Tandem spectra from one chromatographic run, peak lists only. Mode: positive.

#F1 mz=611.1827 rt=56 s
356.0683 | 100; 91.0568 | 66; 355.0681 | 57; 285.0078 | 41; 239.0932 | 35; 299.0599 | 34; 300.0605 | 33; 167.0541 | 27
286.0072 | 26; 240.0943 | 24; 419.9930 | 11; 373.0788 | 11; 374.0787 | 10; 303.0193 | 9; 416.0343 | 9; 344.9729 | 8
268.9763 | 8; 149.0441 | 7; 345.9738 | 6; 221.0824 | 6; 92.0559 | 6; 418.9891 | 5; 114.0731 | 5; 168.0561 | 5
135.0021 | 4; 446.7672 | 4; 304.0179 | 4; 113.9437 | 4

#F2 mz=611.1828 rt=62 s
356.0681 | 100; 91.0569 | 79; 355.0680 | 71; 239.0937 | 55; 285.0089 | 45; 286.0085 | 45; 167.0540 | 37; 299.0598 | 32
240.0943 | 29; 300.0604 | 29; 374.0799 | 17; 419.9942 | 17; 221.0837 | 16; 373.0776 | 12; 269.9774 | 11; 268.9772 | 10
222.0840 | 10; 114.0730 | 8; 92.0558 | 8; 137.9214 | 7; 267.9987 | 7; 168.0571 | 7; 225.0416 | 7; 149.0444 | 6

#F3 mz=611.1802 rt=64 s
356.0682 | 100; 91.0567 | 78; 355.0672 | 54; 239.0938 | 45; 285.0088 | 44; 286.0067 | 35; 299.0603 | 35; 240.0933 | 33
300.0598 | 33; 167.0538 | 27; 419.9955 | 14; 374.0810 | 11; 418.9922 | 10; 345.9734 | 10; 149.0436 | 8; 413.4545 | 7
222.0833 | 7; 75.0257 | 7; 168.0560 | 7; 91.8673 | 6; 315.0535 | 6; 301.8221 | 6; 114.0719 | 5; 269.9783 | 5
328.8232 | 5; 151.9143 | 5; 218.9467 | 5; 221.8692 | 5

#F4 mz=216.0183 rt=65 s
193.0024 | 100; 216.0183 | 19; 193.0208 | 17; 148.9762 | 12; 162.9917 | 12; 160.9760 | 6; 193.0389 | 6; 151.9397 | 5

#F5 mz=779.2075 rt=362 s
779.2026 | 100; 91.0569 | 17; 300.0621 | 16; 357.0655 | 11; 286.0083 | 10; 299.0589 | 9; 91.8679 | 9; 355.0667 | 8
731.0381 | 7; 356.0674 | 7; 550.2236 | 7; 97.8714 | 6; 296.8316 | 6; 224.0620 | 6; 199.7775 | 6; 140.9695 | 5
223.0629 | 5; 82.9404 | 5

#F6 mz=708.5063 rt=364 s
495.2627 | 100; 551.3245 | 58; 607.3869 | 52; 663.4487 | 52; 439.2006 | 52; 383.1386 | 28; 327.0769 | 12; 497.2642 | 6
665.4568 | 6; 609.3967 | 5

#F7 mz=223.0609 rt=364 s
223.0621 | 100; 136.0868 | 16; 177.1123 | 15; 132.9774 | 15; 125.9035 | 14

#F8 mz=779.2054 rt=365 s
779.2028 | 100; 91.0568 | 20; 356.0692 | 17; 299.0597 | 13; 360.0299 | 10; 357.0641 | 10; 359.0248 | 10; 287.0070 | 9
300.0605 | 9; 355.0679 | 9; 286.0077 | 8; 285.0075 | 8; 358.0663 | 7; 223.0625 | 7; 301.0560 | 7; 167.0531 | 7
225.0414 | 7; 289.0018 | 6; 359.0646 | 6; 269.0464 | 5; 91.8656 | 5; 597.3092 | 5; 704.9819 | 5

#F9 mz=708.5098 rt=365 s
495.2631 | 100; 607.3877 | 49; 439.2003 | 49; 551.3249 | 46; 663.4503 | 42; 383.1384 | 24; 327.0751 | 13; 496.2659 | 8
497.2690 | 8; 609.3932 | 8; 553.3336 | 7; 665.4548 | 6; 440.2074 | 5; 552.3289 | 4

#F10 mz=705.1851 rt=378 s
705.1852 | 100; 226.9496 | 14; 91.8649 | 11; 228.9538 | 8; 91.0569 | 8; 158.9633 | 7; 90.9764 | 6; 509.0659 | 6
319.1155 | 6; 449.8047 | 6; 303.3026 | 5; 141.9624 | 5

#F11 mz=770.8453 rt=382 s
226.9502 | 100; 158.9632 | 50; 90.9761 | 34; 362.9245 | 26; 430.9102 | 11; 294.9379 | 5

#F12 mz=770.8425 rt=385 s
226.9501 | 100; 158.9631 | 48; 90.9761 | 33; 362.9246 | 20; 430.9125 | 12; 294.9368 | 4

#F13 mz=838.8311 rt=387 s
226.9501 | 100; 158.9630 | 40; 362.9245 | 27; 90.9760 | 25; 430.9105 | 19; 294.9366 | 5

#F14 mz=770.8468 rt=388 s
226.9501 | 100; 158.9630 | 49; 90.9760 | 34; 362.9243 | 19; 430.9120 | 11; 294.9375 | 4

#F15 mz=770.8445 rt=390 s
226.9499 | 100; 158.9630 | 47; 90.9760 | 32; 362.9246 | 23; 430.9116 | 13

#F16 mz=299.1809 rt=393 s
299.1810 | 100; 253.1755 | 9; 184.8880 | 7; 227.0511 | 5; 162.9965 | 4; 169.9671 | 2

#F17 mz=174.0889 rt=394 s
174.0890 | 100; 133.0625 | 57; 92.0363 | 29; 150.9744 | 17; 111.0546 | 7; 106.0519 | 7; 165.0073 | 6; 147.0778 | 5
132.0548 | 5; 107.0472 | 3; 146.9971 | 2

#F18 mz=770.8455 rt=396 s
226.9500 | 100; 158.9631 | 50; 90.9760 | 27; 362.9236 | 24; 430.9096 | 11

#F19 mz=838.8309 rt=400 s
226.9500 | 100; 158.9630 | 36; 362.9245 | 23; 90.9760 | 21; 430.9103 | 18; 294.9381 | 6

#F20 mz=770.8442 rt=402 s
226.9501 | 100; 158.9630 | 47; 90.9761 | 36; 362.9238 | 25; 430.9111 | 11; 294.9376 | 4

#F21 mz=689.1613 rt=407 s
689.1539 | 100; 91.0568 | 20; 362.0244 | 11; 361.0237 | 9; 363.0227 | 7; 227.0376 | 7; 241.0911 | 6; 360.0276 | 5
167.0547 | 5; 432.0864 | 5; 434.0829 | 5; 433.0819 | 4; 93.0538 | 4; 364.0226 | 4; 169.0515 | 4; 287.0056 | 4
431.0823 | 4; 357.0662 | 3; 240.0952 | 3; 358.0672 | 3; 225.0415 | 3; 242.0913 | 3; 226.0424 | 3; 168.0554 | 3
92.0557 | 2; 359.0259 | 2; 301.0574 | 2; 239.0931 | 2

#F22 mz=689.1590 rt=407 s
689.1534 | 100; 91.0568 | 22; 361.0246 | 15; 362.0243 | 12; 167.0538 | 8; 360.0282 | 8; 363.0228 | 8; 432.0858 | 7
93.0535 | 6; 434.0834 | 6; 358.0650 | 5; 241.0905 | 4; 240.0945 | 4; 357.0648 | 4; 431.0823 | 3; 287.0061 | 3
227.0399 | 3; 359.0258 | 3; 225.0408 | 3; 364.0220 | 3; 433.0775 | 3; 169.0513 | 3; 168.0545 | 3; 226.0423 | 3
242.0920 | 3; 360.0665 | 3; 239.0943 | 3; 149.0442 | 2

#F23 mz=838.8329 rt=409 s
226.9501 | 100; 158.9632 | 44; 90.9761 | 28; 362.9240 | 27; 430.9125 | 20; 294.9377 | 4

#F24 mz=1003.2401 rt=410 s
1003.2396 | 100; 91.0571 | 12; 91.8660 | 11; 356.0709 | 8; 712.6204 | 8; 287.0058 | 7; 292.0529 | 7; 360.8500 | 7
472.7523 | 6; 351.0594 | 6; 243.1485 | 6; 144.0052 | 6

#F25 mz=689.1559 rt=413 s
689.1532 | 100; 91.0569 | 11; 362.0240 | 11; 361.0254 | 10; 91.8683 | 8; 358.0659 | 7; 167.0547 | 7; 357.0644 | 7
432.0816 | 7; 169.0508 | 6; 433.0830 | 6; 363.0223 | 4; 326.0782 | 4; 434.0815 | 4; 225.0416 | 4; 93.0540 | 4
240.0947 | 4; 139.9981 | 3; 135.0561 | 3

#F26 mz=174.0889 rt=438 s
174.0889 | 100; 133.0625 | 55; 150.9743 | 33; 92.0363 | 32; 165.0073 | 8; 111.0546 | 7; 147.0781 | 5; 106.0519 | 5
132.0548 | 5; 146.9965 | 3; 107.0469 | 3

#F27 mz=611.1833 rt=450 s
356.0686 | 100; 91.0568 | 81; 355.0680 | 59; 285.0079 | 56; 239.0934 | 51; 286.0078 | 44; 299.0597 | 39; 167.0542 | 34
240.0945 | 33; 300.0604 | 31; 419.9936 | 20; 374.0778 | 12; 418.9914 | 11; 114.0724 | 9; 268.9759 | 9; 344.9739 | 8
373.0786 | 8; 149.0439 | 8; 304.0200 | 7; 221.0844 | 7; 345.9751 | 7; 303.0187 | 6; 168.0546 | 6; 416.0347 | 5
269.9778 | 5; 283.0289 | 5; 92.0559 | 5; 222.0845 | 5

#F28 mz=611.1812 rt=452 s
356.0685 | 100; 91.0568 | 82; 355.0678 | 67; 285.0080 | 48; 239.0935 | 46; 299.0598 | 39; 286.0082 | 38; 300.0604 | 35
167.0543 | 30; 240.0942 | 26; 419.9938 | 18; 374.0784 | 13; 221.0827 | 11; 268.9764 | 10; 149.0439 | 10; 373.0787 | 9
418.9937 | 8; 114.0727 | 8; 168.0548 | 8; 416.0335 | 7; 303.0188 | 7; 269.9771 | 7; 345.9757 | 7; 344.9745 | 7
304.0188 | 7; 92.0555 | 6; 222.0831 | 6; 225.0413 | 5

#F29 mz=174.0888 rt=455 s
174.0890 | 100; 133.0626 | 57; 150.9744 | 43; 92.0363 | 32; 165.0074 | 7; 111.0546 | 7; 106.0519 | 6; 147.0781 | 5
132.0549 | 5; 107.0473 | 3

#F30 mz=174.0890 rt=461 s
174.0889 | 100; 133.0625 | 56; 150.9743 | 47; 92.0363 | 31; 165.0073 | 7; 111.0545 | 6; 106.0518 | 6; 147.0781 | 5
132.0547 | 5; 134.0707 | 2

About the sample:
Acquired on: Q Exactive
Run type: blank
Study: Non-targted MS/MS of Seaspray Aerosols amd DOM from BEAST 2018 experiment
